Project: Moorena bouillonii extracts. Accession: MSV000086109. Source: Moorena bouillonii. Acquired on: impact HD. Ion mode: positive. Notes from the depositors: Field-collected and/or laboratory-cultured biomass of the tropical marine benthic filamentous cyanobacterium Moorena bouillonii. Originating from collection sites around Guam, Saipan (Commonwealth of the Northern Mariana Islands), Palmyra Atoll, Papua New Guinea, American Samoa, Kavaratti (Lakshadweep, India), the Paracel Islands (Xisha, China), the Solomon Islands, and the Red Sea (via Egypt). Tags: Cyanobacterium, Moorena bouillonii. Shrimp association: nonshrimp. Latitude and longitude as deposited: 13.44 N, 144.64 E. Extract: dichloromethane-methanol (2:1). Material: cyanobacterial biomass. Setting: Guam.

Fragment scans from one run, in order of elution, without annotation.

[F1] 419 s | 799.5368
mz_array: [100.0825, 135.0935, 156.0787, 313.2200, 313.2624, 364.3118, 497.3067, 498.3091, 543.2917, 544.2997, 545.3060, 546.3174, 547.3195, 766.5983, 796.5295, 797.4729, 797.5884, 799.5374]
intensity_array: [1.8, 1.5, 1.3, 2.1, 2.9, 1.7, 12.5, 3.9, 10.2, 2.4, 1.9, 14.1, 6.6, 1.4, 2.0, 1.5, 1.3, 100.0]

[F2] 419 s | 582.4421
mz_array: [119.0597, 121.0743, 131.0607, 133.0756, 145.0776, 147.0938, 153.1049, 157.0787, 159.0952, 169.0804, 171.0964, 173.1122, 175.1274, 185.1123, 187.1275, 197.1134, 209.1151, 490.3777]
intensity_array: [65.3, 65.6, 41.8, 90.5, 95.4, 91.3, 78.2, 100.0, 68.2, 40.5, 54.7, 77.9, 42.8, 61.5, 68.9, 54.5, 72.2, 58.6]

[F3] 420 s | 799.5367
mz_array: [100.0831, 156.0780, 277.2404, 311.2488, 313.2199, 313.2648, 339.2815, 364.3097, 497.3050, 498.3075, 543.2907, 544.2947, 546.3167, 547.3270, 766.5886, 796.5094, 797.5266, 799.5356]
intensity_array: [1.1, 2.3, 1.4, 1.7, 2.9, 3.1, 1.2, 1.7, 15.0, 5.8, 9.4, 4.5, 13.0, 4.4, 1.4, 1.6, 1.4, 100.0]

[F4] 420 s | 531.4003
mz_array: [95.0557, 105.0414, 119.0603, 147.0923, 157.0768, 159.0952, 161.1098, 191.0856, 192.0891, 209.0983, 232.1185, 253.0909, 292.1793, 412.3121, 498.3872, 499.3922, 516.4759, 531.3942]
intensity_array: [3.9, 2.7, 3.0, 3.2, 3.5, 3.2, 2.7, 100.0, 10.8, 14.2, 10.7, 13.7, 4.4, 9.9, 24.8, 3.9, 2.9, 5.9]

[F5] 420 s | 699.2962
mz_array: [311.2845, 565.1993, 593.2016, 607.2454, 608.2529, 609.2407, 625.2256, 635.2377, 636.2405, 637.4434, 638.4471, 667.2701, 668.2725, 669.2690, 670.2643, 681.5201, 697.4796, 699.2942]
intensity_array: [9.3, 10.1, 8.3, 55.9, 21.5, 19.6, 12.4, 22.7, 7.1, 12.4, 7.3, 100.0, 46.3, 36.0, 10.3, 13.3, 14.3, 31.7]

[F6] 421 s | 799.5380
mz_array: [100.0830, 313.2174, 313.2657, 336.3197, 339.2799, 364.3128, 365.3178, 497.3078, 498.3074, 543.2950, 544.2993, 545.2939, 546.3191, 547.3215, 766.5888, 796.4708, 796.5618, 799.5356]
intensity_array: [5.7, 1.6, 1.8, 1.8, 1.8, 6.0, 2.0, 12.1, 4.2, 12.3, 6.1, 2.0, 13.5, 3.7, 1.7, 1.9, 1.7, 100.0]

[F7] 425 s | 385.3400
mz_array: [95.0557, 97.0355, 109.0370, 117.0423, 119.0626, 121.0737, 123.0159, 123.0534, 131.0596, 135.0915, 149.1112, 159.0930, 161.1112, 191.1216, 255.1044, 383.1951, 383.2747, 385.3399]
intensity_array: [13.2, 50.9, 100.0, 5.9, 6.0, 7.6, 8.5, 24.0, 6.2, 7.2, 14.0, 10.4, 8.9, 6.0, 10.2, 6.9, 7.6, 41.9]

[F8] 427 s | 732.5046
mz_array: [100.0830, 109.0724, 237.2082, 239.2184, 311.2477, 313.2593, 369.1789, 383.2635, 386.2971, 387.2960, 401.2807, 504.3572, 612.6559, 729.5309, 730.5161, 730.5657, 730.7197, 732.5038]
intensity_array: [1.9, 1.8, 2.3, 2.6, 2.5, 2.6, 2.3, 1.4, 6.3, 1.7, 1.7, 1.3, 1.5, 7.1, 1.8, 2.0, 4.3, 100.0]

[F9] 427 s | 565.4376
mz_array: [105.0416, 107.0576, 109.0737, 119.0588, 121.0747, 123.0899, 133.0760, 145.0770, 147.0943, 157.0793, 159.0960, 161.1104, 171.0964, 173.1114, 185.1128, 197.1151, 211.1318, 287.1262]
intensity_array: [29.8, 30.4, 100.0, 64.2, 29.2, 24.9, 47.2, 71.3, 32.7, 36.5, 32.9, 27.7, 38.4, 25.0, 26.1, 39.4, 27.3, 82.6]

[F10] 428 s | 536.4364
mz_array: [105.0409, 119.0598, 121.0753, 145.0775, 157.0799, 171.0943, 173.1131, 183.0971, 185.1130, 187.1292, 211.1306, 239.1641, 412.3138, 413.3174, 444.3705, 498.3872, 499.3914, 533.2578]
intensity_array: [14.0, 17.5, 12.7, 18.9, 15.7, 12.5, 12.4, 14.7, 14.1, 12.5, 12.7, 13.7, 52.7, 22.3, 22.7, 100.0, 42.4, 13.2]

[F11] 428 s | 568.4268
mz_array: [105.0423, 109.0733, 119.0589, 121.0744, 123.0900, 133.0761, 143.0612, 145.0775, 147.0937, 157.0801, 159.0939, 171.0964, 173.1123, 175.1276, 197.1149, 205.1409, 211.1306, 287.1276]
intensity_array: [32.7, 73.4, 60.6, 35.8, 36.6, 48.1, 27.6, 54.9, 29.4, 49.8, 36.2, 37.7, 32.3, 29.5, 28.9, 33.8, 31.7, 100.0]

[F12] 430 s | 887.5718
mz_array: [515.2415, 531.2366, 532.2420, 548.2410, 549.2476, 559.2333, 560.2372, 591.2595, 592.2629, 593.2656, 608.2620, 609.2708, 610.2757, 611.2687, 869.5577, 870.5646, 885.5531, 887.5718]
intensity_array: [2.4, 9.9, 4.0, 2.6, 5.3, 8.9, 2.7, 100.0, 37.0, 8.9, 12.2, 51.0, 18.2, 3.1, 9.3, 6.0, 4.9, 22.4]

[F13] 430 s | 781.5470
mz_array: [84.9975, 109.0728, 123.0916, 243.0701, 309.2294, 311.2477, 312.2493, 313.2571, 343.2737, 473.3086, 495.2913, 496.2919, 497.3032, 498.3070, 748.5881, 778.5567, 779.5377, 781.5464]
intensity_array: [0.8, 0.8, 0.7, 1.0, 0.7, 4.2, 1.6, 0.8, 0.7, 1.4, 49.5, 15.0, 9.4, 1.4, 1.6, 1.7, 1.9, 100.0]

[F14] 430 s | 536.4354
mz_array: [105.0410, 119.0595, 121.0748, 133.0758, 145.0775, 147.0939, 157.0781, 159.0960, 171.0952, 197.1147, 211.1320, 412.3149, 413.3157, 444.3730, 498.3887, 499.3903, 500.3918, 533.2554]
intensity_array: [7.3, 11.2, 7.7, 10.9, 9.0, 9.5, 12.1, 8.8, 8.1, 7.3, 7.6, 43.7, 10.1, 10.8, 100.0, 30.5, 10.9, 7.6]

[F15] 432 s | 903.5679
mz_array: [503.2413, 521.2471, 537.2422, 538.2532, 539.2616, 565.2415, 566.2484, 581.2710, 593.2806, 607.2522, 624.2620, 625.2665, 626.2675, 627.2756, 885.5589, 886.5579, 900.5370, 903.5709]
intensity_array: [12.9, 7.8, 15.6, 30.2, 8.6, 20.1, 11.8, 10.8, 9.0, 13.0, 9.4, 100.0, 29.4, 8.1, 29.6, 11.5, 7.7, 75.8]

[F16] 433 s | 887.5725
mz_array: [515.2473, 531.2382, 532.2435, 548.2413, 549.2482, 550.2530, 559.2346, 560.2337, 591.2601, 592.2628, 593.2606, 608.2618, 609.2706, 610.2739, 611.2735, 869.5609, 870.5667, 887.5728]
intensity_array: [2.9, 12.0, 3.8, 4.8, 8.8, 4.0, 9.5, 3.2, 100.0, 38.5, 8.6, 14.8, 49.8, 15.0, 5.3, 9.9, 6.2, 22.3]

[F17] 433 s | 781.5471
mz_array: [237.2070, 243.0744, 311.2474, 312.2556, 313.2629, 446.1694, 495.2909, 496.2955, 497.3050, 498.3122, 527.3177, 615.4683, 621.4463, 699.5352, 723.4739, 778.5574, 779.5389, 781.5469]
intensity_array: [1.5, 1.6, 10.3, 1.8, 2.2, 1.2, 41.8, 13.2, 18.9, 3.5, 1.4, 1.3, 4.5, 1.0, 2.2, 1.6, 3.9, 100.0]

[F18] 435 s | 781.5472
mz_array: [237.2032, 243.0674, 311.2477, 312.2506, 313.2618, 473.3068, 495.2907, 496.2926, 497.3050, 498.3084, 499.3193, 611.2781, 621.4519, 622.4645, 778.5829, 779.5250, 779.5724, 781.5466]
intensity_array: [1.6, 1.5, 10.6, 2.0, 2.1, 1.9, 53.8, 17.3, 10.2, 4.2, 1.5, 1.9, 4.5, 1.4, 1.3, 2.0, 1.7, 100.0]

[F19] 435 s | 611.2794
mz_array: [95.0551, 109.0730, 149.1090, 481.1818, 533.2548, 534.2584, 541.2360, 568.2231, 569.2321, 570.2343, 571.2321, 572.2308, 575.3039, 576.3048, 577.3090, 609.3347, 609.4313, 611.2776]
intensity_array: [3.4, 3.3, 3.8, 3.8, 8.9, 7.3, 5.8, 5.9, 55.3, 21.8, 15.9, 6.9, 8.7, 11.3, 3.3, 3.7, 7.0, 100.0]

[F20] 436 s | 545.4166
mz_array: [81.0375, 95.0579, 107.0558, 109.0719, 123.0905, 133.0754, 161.1102, 191.0854, 192.0890, 209.0996, 223.1161, 232.1129, 267.1063, 292.1789, 474.4646, 543.4349, 543.4852, 545.4147]
intensity_array: [1.5, 1.6, 1.3, 1.4, 1.0, 1.9, 1.3, 100.0, 11.3, 1.3, 2.9, 1.3, 5.2, 1.4, 1.1, 2.9, 1.2, 13.6]

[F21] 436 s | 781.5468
mz_array: [203.1610, 311.2493, 312.2502, 313.2637, 314.2732, 346.1880, 495.2910, 496.2944, 497.3056, 498.3101, 621.4510, 622.4459, 723.4790, 725.5104, 778.5497, 779.5333, 779.5928, 781.5474]
intensity_array: [3.1, 18.0, 4.1, 11.8, 5.1, 5.1, 41.8, 15.8, 25.7, 8.1, 16.1, 4.6, 3.5, 3.6, 4.8, 7.8, 2.8, 100.0]

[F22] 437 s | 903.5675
mz_array: [503.2369, 521.2487, 537.2470, 538.2541, 565.2463, 581.2759, 593.2745, 594.2759, 606.2458, 607.2502, 623.2472, 625.2670, 626.2686, 868.5154, 885.5544, 900.5397, 901.5460, 903.5694]
intensity_array: [12.1, 12.3, 18.2, 39.2, 30.9, 19.5, 19.6, 17.2, 13.1, 14.7, 12.8, 100.0, 47.4, 14.2, 27.4, 28.3, 16.6, 91.8]

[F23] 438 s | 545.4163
mz_array: [93.0397, 109.0356, 147.0943, 149.1066, 157.0796, 159.0978, 161.0760, 181.0665, 191.0446, 191.0853, 192.0887, 223.1133, 232.1133, 267.1079, 292.1779, 543.2687, 543.4370, 545.4139]
intensity_array: [1.8, 1.3, 1.2, 1.4, 1.2, 1.6, 1.3, 1.2, 1.1, 100.0, 10.1, 3.4, 2.5, 4.8, 1.1, 1.4, 4.5, 10.6]

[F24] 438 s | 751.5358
mz_array: [109.0737, 122.0784, 237.2066, 251.1100, 311.2419, 313.2618, 495.2882, 496.2930, 497.3075, 498.3158, 626.2623, 627.2681, 627.6038, 747.5333, 748.5262, 748.6883, 749.5115, 751.5359]
intensity_array: [1.4, 0.9, 1.1, 0.9, 1.1, 1.5, 14.8, 3.5, 8.8, 3.3, 1.3, 1.1, 1.3, 1.1, 6.1, 0.9, 4.4, 100.0]

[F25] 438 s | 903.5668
mz_array: [537.2521, 538.2564, 565.2433, 566.2466, 581.2815, 593.2734, 594.2850, 606.2436, 607.2523, 623.2513, 624.2552, 625.2670, 626.2715, 885.5536, 886.5615, 900.5393, 901.5481, 903.5671]
intensity_array: [14.8, 25.0, 23.1, 13.7, 14.5, 21.1, 13.9, 10.5, 20.1, 11.5, 13.8, 100.0, 32.0, 20.8, 10.5, 16.3, 12.4, 83.7]

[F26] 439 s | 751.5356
mz_array: [161.1101, 162.0689, 165.1054, 237.2050, 239.2208, 311.2465, 313.2620, 314.2645, 473.3094, 495.2892, 496.2954, 497.3028, 498.3050, 499.3170, 748.5267, 748.7051, 749.5350, 751.5353]
intensity_array: [0.7, 0.9, 0.8, 0.7, 1.0, 2.3, 2.3, 0.8, 1.1, 15.1, 3.9, 9.3, 3.1, 1.1, 2.1, 0.7, 1.4, 100.0]

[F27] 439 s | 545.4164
mz_array: [105.0404, 121.0763, 147.0946, 154.0628, 162.0706, 191.0854, 192.0889, 193.0970, 209.0989, 223.1157, 224.1188, 267.1053, 293.1877, 313.2639, 314.2634, 474.4673, 543.4417, 545.4143]
intensity_array: [1.5, 1.2, 1.1, 1.4, 2.9, 100.0, 9.4, 1.5, 2.2, 3.0, 1.2, 4.4, 1.1, 1.4, 1.4, 1.8, 3.3, 12.4]

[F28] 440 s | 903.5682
mz_array: [503.2448, 521.2504, 537.2465, 538.2551, 565.2443, 581.2748, 593.2733, 607.2549, 623.2476, 624.2545, 625.2648, 626.2691, 627.2116, 885.5555, 886.5571, 900.5374, 901.5493, 903.5672]
intensity_array: [9.7, 9.4, 21.1, 28.4, 30.7, 15.1, 18.6, 14.5, 15.0, 11.5, 100.0, 29.7, 10.4, 27.6, 13.8, 13.0, 9.9, 78.4]

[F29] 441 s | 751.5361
mz_array: [237.2045, 311.2505, 312.2510, 313.2631, 473.3121, 475.3208, 495.2894, 496.2929, 497.3058, 498.3090, 499.3135, 749.5332, 751.5351]
intensity_array: [0.6, 1.8, 0.7, 1.1, 0.9, 0.5, 15.3, 4.0, 9.2, 2.6, 0.5, 0.7, 100.0]

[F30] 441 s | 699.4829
mz_array: [147.0936, 311.2807, 322.2439, 366.2008, 527.4028, 528.4105, 594.4206, 595.4254, 613.4439, 614.4476, 615.4553, 696.5278, 697.3120, 697.5088, 697.5841, 697.6290, 697.7497, 699.4829]
intensity_array: [1.0, 1.6, 3.4, 1.8, 2.8, 0.9, 3.1, 1.7, 29.7, 11.1, 2.2, 1.7, 0.9, 2.7, 1.8, 1.1, 0.9, 100.0]

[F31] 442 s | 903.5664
mz_array: [503.2421, 521.2522, 537.2465, 538.2552, 539.2582, 565.2415, 566.2423, 581.2774, 593.2721, 605.2405, 607.2524, 624.2585, 625.2654, 626.2694, 627.2739, 885.5593, 886.5540, 903.5689]
intensity_array: [11.1, 10.3, 17.9, 38.1, 10.7, 37.5, 10.4, 15.0, 16.3, 10.5, 22.7, 12.0, 100.0, 34.5, 11.6, 28.1, 15.7, 90.3]

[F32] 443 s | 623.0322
mz_array: [269.9259, 289.9318, 331.9443, 351.9520, 393.9638, 395.9598, 413.9706, 415.9678, 455.9831, 457.9797, 475.9896, 477.9851, 478.9823, 540.0040, 541.0082, 558.0143, 623.0325]
intensity_array: [4.0, 4.6, 7.5, 7.9, 19.5, 4.2, 11.3, 10.8, 16.4, 5.3, 18.8, 32.1, 4.3, 87.2, 9.5, 26.9, 100.0]

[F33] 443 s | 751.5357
mz_array: [127.0136, 145.0262, 311.2501, 313.2637, 314.2728, 473.3006, 495.2909, 496.2918, 497.3052, 498.3097, 499.3061, 627.5997, 748.5312, 748.6179, 749.3196, 749.5380, 751.5369]
intensity_array: [0.7, 0.6, 1.6, 1.1, 0.7, 1.3, 14.9, 2.8, 10.0, 3.2, 0.8, 0.6, 0.9, 0.6, 0.6, 1.0, 100.0]

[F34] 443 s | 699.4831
mz_array: [311.2848, 322.2420, 366.2006, 393.3340, 527.4035, 528.4077, 594.4216, 595.4277, 613.4432, 614.4490, 615.4491, 696.4536, 697.4639, 697.5154, 697.5644, 697.6478, 697.7365, 699.4820]
intensity_array: [0.8, 0.9, 0.6, 1.1, 3.3, 1.1, 1.2, 0.6, 25.8, 10.9, 2.1, 0.5, 0.6, 1.0, 0.8, 0.8, 0.6, 100.0]

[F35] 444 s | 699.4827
mz_array: [195.0446, 311.2884, 322.2426, 393.3347, 527.4057, 528.4117, 594.4243, 613.4445, 614.4465, 615.4481, 616.4492, 696.5294, 697.5160, 697.5762, 697.6510, 699.4821]
intensity_array: [0.7, 0.6, 1.3, 0.6, 3.4, 1.6, 0.7, 26.3, 11.0, 2.0, 0.6, 0.5, 0.7, 0.5, 0.6, 100.0]

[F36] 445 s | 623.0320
mz_array: [289.9304, 331.9453, 333.9408, 351.9518, 353.9494, 393.9643, 395.9604, 413.9705, 415.9666, 455.9832, 457.9794, 475.9903, 477.9860, 478.9834, 540.0043, 541.0078, 558.0152, 623.0312]
intensity_array: [5.5, 10.4, 3.5, 5.4, 3.7, 18.1, 4.8, 9.5, 10.8, 15.1, 4.2, 18.5, 30.6, 3.9, 82.6, 9.7, 26.4, 100.0]

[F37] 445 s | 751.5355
mz_array: [127.0144, 135.0919, 190.0658, 237.2078, 239.2221, 311.2454, 313.2620, 314.2657, 473.3044, 475.3189, 495.2899, 496.2909, 497.3058, 498.3064, 748.5366, 748.7021, 749.3075, 751.5357]
intensity_array: [0.5, 0.5, 0.5, 0.6, 0.6, 1.4, 1.1, 1.2, 0.9, 0.5, 12.7, 3.3, 10.5, 2.6, 0.6, 0.6, 0.9, 100.0]

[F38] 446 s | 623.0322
mz_array: [289.9315, 290.9156, 331.9441, 351.9521, 393.9636, 413.9712, 415.9659, 455.9834, 457.9799, 475.9906, 477.9861, 540.0042, 541.0069, 558.0149, 623.0319]
intensity_array: [3.8, 3.7, 9.2, 6.2, 17.0, 10.1, 11.8, 14.7, 5.4, 15.6, 30.5, 80.5, 9.0, 29.4, 100.0]

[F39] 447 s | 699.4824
mz_array: [195.0437, 322.2431, 527.4055, 528.4088, 613.4444, 614.4464, 615.4514, 697.5777, 699.4818]
intensity_array: [0.5, 1.9, 3.9, 1.2, 26.4, 11.2, 2.3, 1.2, 100.0]

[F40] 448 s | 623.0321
mz_array: [287.9374, 289.9300, 329.9488, 331.9447, 351.9531, 353.9473, 393.9648, 413.9710, 415.9674, 455.9837, 457.9789, 475.9901, 477.9859, 478.9839, 540.0046, 541.0060, 558.0162, 623.0317]
intensity_array: [4.0, 4.2, 3.8, 12.1, 8.2, 4.6, 20.3, 14.7, 12.6, 17.0, 5.4, 17.1, 34.5, 4.1, 89.9, 11.7, 28.5, 100.0]

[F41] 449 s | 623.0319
mz_array: [289.9319, 331.9450, 351.9511, 393.9651, 413.9708, 415.9668, 455.9836, 457.9797, 475.9889, 477.9861, 540.0040, 541.0057, 558.0150, 623.0313]
intensity_array: [4.5, 7.3, 5.2, 16.4, 10.8, 10.6, 14.4, 3.8, 16.9, 32.1, 77.0, 7.0, 26.3, 100.0]

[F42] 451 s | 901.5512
mz_array: [519.2359, 520.2442, 521.2486, 533.2520, 534.2537, 548.2746, 565.2413, 592.2651, 593.2743, 594.2792, 625.2647, 626.2692, 814.5066, 869.5249, 870.5292, 883.5421, 885.5557, 901.5509]
intensity_array: [12.7, 43.5, 16.7, 31.3, 12.7, 22.1, 13.4, 32.8, 83.8, 31.3, 41.9, 12.2, 18.5, 41.8, 21.5, 11.7, 14.6, 100.0]

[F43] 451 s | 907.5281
mz_array: [537.2393, 538.2550, 539.2584, 565.2427, 569.2032, 570.2040, 571.2013, 597.2001, 625.2672, 626.2693, 627.2776, 628.2175, 629.2269, 630.2274, 631.2484, 903.5638, 904.5712, 905.5756]
intensity_array: [20.6, 26.8, 19.2, 19.5, 75.6, 43.1, 20.2, 21.8, 55.1, 52.8, 31.7, 34.9, 100.0, 38.2, 41.7, 48.0, 68.5, 45.6]

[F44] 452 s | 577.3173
mz_array: [109.0734, 114.1005, 119.0557, 121.0739, 237.0947, 507.2741, 508.2738, 534.2628, 535.2697, 536.2683, 537.2746, 549.3297, 574.4361, 574.4878, 575.3624, 575.4239, 575.4983, 577.3147]
intensity_array: [4.0, 3.6, 3.1, 4.6, 6.1, 5.8, 3.1, 4.8, 71.6, 23.5, 4.4, 4.0, 3.9, 7.1, 5.4, 10.9, 10.9, 100.0]

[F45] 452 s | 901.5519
mz_array: [519.2377, 520.2445, 521.2474, 533.2532, 538.2543, 548.2757, 565.2449, 592.2672, 593.2742, 594.2793, 625.2664, 626.2698, 814.5026, 869.5288, 870.5295, 884.5460, 885.5567, 901.5511]
intensity_array: [15.5, 39.6, 17.6, 35.2, 15.7, 20.8, 22.5, 38.0, 97.5, 45.7, 62.8, 25.9, 14.7, 46.0, 32.4, 15.7, 20.8, 100.0]

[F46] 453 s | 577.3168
mz_array: [107.0569, 114.1031, 121.0745, 162.0717, 176.0842, 187.1286, 507.2704, 508.2797, 534.2623, 535.2701, 536.2700, 537.2823, 550.3211, 574.4870, 574.5861, 575.4117, 575.4963, 577.3153]
intensity_array: [3.5, 4.0, 3.0, 4.2, 2.8, 3.5, 4.8, 2.7, 4.3, 59.3, 22.3, 3.3, 3.2, 7.9, 3.2, 5.5, 13.9, 100.0]

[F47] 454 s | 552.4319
mz_array: [105.0418, 107.0575, 119.0585, 121.0747, 133.0764, 145.0773, 147.0937, 157.0797, 159.0947, 171.0963, 175.1277, 183.0976, 185.1122, 197.1149, 209.1148, 211.1305, 460.3659, 550.6284]
intensity_array: [32.3, 30.6, 50.1, 36.3, 35.3, 65.1, 41.5, 48.0, 45.8, 37.8, 32.8, 43.3, 40.4, 37.0, 40.4, 31.4, 60.0, 100.0]

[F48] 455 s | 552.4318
mz_array: [105.0415, 107.0582, 119.0586, 121.0749, 133.0769, 145.0767, 147.0938, 157.0789, 159.0950, 171.0961, 173.1119, 175.1273, 185.1120, 195.0993, 197.1151, 209.1144, 460.3654, 550.6265]
intensity_array: [29.5, 28.1, 55.7, 36.6, 48.9, 52.9, 43.6, 49.7, 44.4, 42.1, 42.2, 32.6, 29.9, 24.7, 29.5, 37.1, 56.8, 100.0]

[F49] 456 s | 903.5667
mz_array: [533.2538, 537.2471, 538.2547, 565.2448, 581.2739, 592.2634, 593.2761, 594.2787, 607.2527, 624.2568, 625.2659, 626.2670, 627.2733, 869.5270, 885.5570, 886.5605, 901.5513, 903.5650]
intensity_array: [13.6, 15.8, 30.9, 24.5, 12.5, 12.5, 34.3, 15.1, 19.3, 13.4, 100.0, 37.8, 11.7, 12.4, 26.2, 16.1, 32.0, 97.7]

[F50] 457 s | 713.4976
mz_array: [122.0741, 123.0158, 163.0535, 349.1881, 427.3275, 432.3784, 541.4191, 542.4296, 627.4617, 628.4625, 629.4794, 680.5593, 681.5601, 710.5509, 711.5060, 711.5539, 711.7603, 713.4973]
intensity_array: [1.6, 1.5, 1.6, 2.3, 1.5, 1.6, 2.6, 2.4, 23.6, 12.0, 2.5, 31.6, 8.8, 3.1, 1.6, 4.2, 3.0, 100.0]

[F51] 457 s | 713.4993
mz_array: [197.0602, 541.4188, 542.4336, 625.6766, 627.4600, 628.4680, 629.4656, 655.5963, 680.5590, 681.5610, 710.5786, 710.7531, 711.3835, 711.4805, 711.5815, 711.6617, 711.7448, 713.4976]
intensity_array: [1.1, 4.2, 1.8, 1.1, 26.8, 10.8, 2.7, 1.0, 19.9, 5.9, 2.1, 3.1, 1.2, 1.1, 3.2, 1.1, 1.2, 100.0]

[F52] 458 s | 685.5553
mz_array: [123.0134, 162.0690, 207.0785, 253.1303, 311.2808, 322.2439, 426.1307, 428.1190, 617.4823, 682.3649, 682.5466, 682.5940, 683.3732, 683.4377, 683.5448, 683.6021, 683.7339, 685.5555]
intensity_array: [3.0, 4.7, 2.8, 4.1, 3.1, 4.1, 2.7, 5.4, 3.0, 16.5, 4.3, 3.2, 8.9, 7.7, 12.4, 6.0, 2.6, 100.0]

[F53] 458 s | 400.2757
mz_array: [123.0165, 133.0764, 137.0339, 155.0472, 181.0665, 253.0902, 400.2767]
intensity_array: [3.4, 3.2, 2.7, 2.9, 2.9, 2.7, 100.0]

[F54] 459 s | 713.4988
mz_array: [349.1996, 432.3839, 541.4299, 542.4205, 543.4315, 627.4631, 628.4617, 629.4718, 680.5623, 681.5629, 682.5756, 710.3707, 710.5399, 710.5793, 710.7515, 711.5549, 711.7514, 713.4993]
intensity_array: [1.3, 1.0, 5.0, 2.2, 0.9, 24.4, 14.6, 2.7, 26.7, 6.6, 2.2, 1.6, 1.0, 1.8, 2.9, 2.7, 2.1, 100.0]

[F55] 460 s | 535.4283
mz_array: [95.0550, 105.0404, 107.0568, 119.0578, 121.0724, 145.0783, 175.1254, 185.1135, 307.1449, 412.3132, 413.3160, 414.3247, 498.3885, 499.3904, 500.3968, 515.2455, 533.2527, 533.4321]
intensity_array: [3.9, 5.0, 5.3, 4.2, 6.4, 3.4, 3.1, 5.3, 3.2, 48.4, 14.2, 3.4, 100.0, 28.4, 10.6, 3.0, 7.1, 3.1]

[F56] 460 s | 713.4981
mz_array: [181.0632, 193.0645, 349.1973, 541.4207, 542.4205, 627.4591, 628.4642, 629.4672, 680.5566, 681.5659, 682.5731, 710.4970, 710.5833, 710.7595, 711.5427, 711.6095, 711.7532, 713.4976]
intensity_array: [1.7, 1.6, 1.3, 3.2, 1.3, 29.0, 12.6, 2.5, 26.8, 10.1, 1.3, 1.2, 1.4, 4.3, 2.5, 1.3, 1.8, 100.0]

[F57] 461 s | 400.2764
mz_array: [123.0144, 255.1068, 400.2753]
intensity_array: [4.3, 5.0, 100.0]

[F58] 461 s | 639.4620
mz_array: [109.0755, 162.0694, 181.0638, 255.2174, 283.2490, 351.2200, 361.1989, 383.2530, 411.2441, 412.2474, 579.4377, 580.4349, 636.3222, 636.5109, 637.3174, 637.3934, 637.4843, 639.4632]
intensity_array: [6.6, 6.4, 6.3, 8.3, 11.8, 6.5, 6.5, 7.1, 14.8, 6.8, 23.4, 7.2, 14.0, 8.4, 13.0, 11.4, 17.0, 100.0]

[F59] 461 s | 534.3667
mz_array: [119.0580, 123.0157, 137.0347, 145.0759, 162.0664, 181.0989, 235.1171, 253.1386, 412.3116, 413.3168, 414.3193, 498.3886, 499.3922, 500.3927, 515.2402, 531.3741, 531.4443, 532.3647]
intensity_array: [2.5, 2.5, 3.4, 2.6, 3.1, 2.2, 2.0, 4.8, 34.7, 5.8, 4.3, 100.0, 35.4, 8.9, 3.7, 5.6, 2.7, 3.0]

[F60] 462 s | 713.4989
mz_array: [137.0321, 209.0620, 237.0947, 349.1882, 542.4232, 627.4553, 628.4676, 655.6026, 680.5571, 681.5674, 682.5754, 710.5540, 710.5792, 710.7596, 711.3492, 711.5654, 711.7595, 713.4984]
intensity_array: [6.4, 4.2, 4.4, 3.5, 4.2, 22.2, 16.5, 6.9, 49.8, 12.8, 4.8, 4.1, 4.5, 10.8, 4.3, 12.8, 8.1, 100.0]
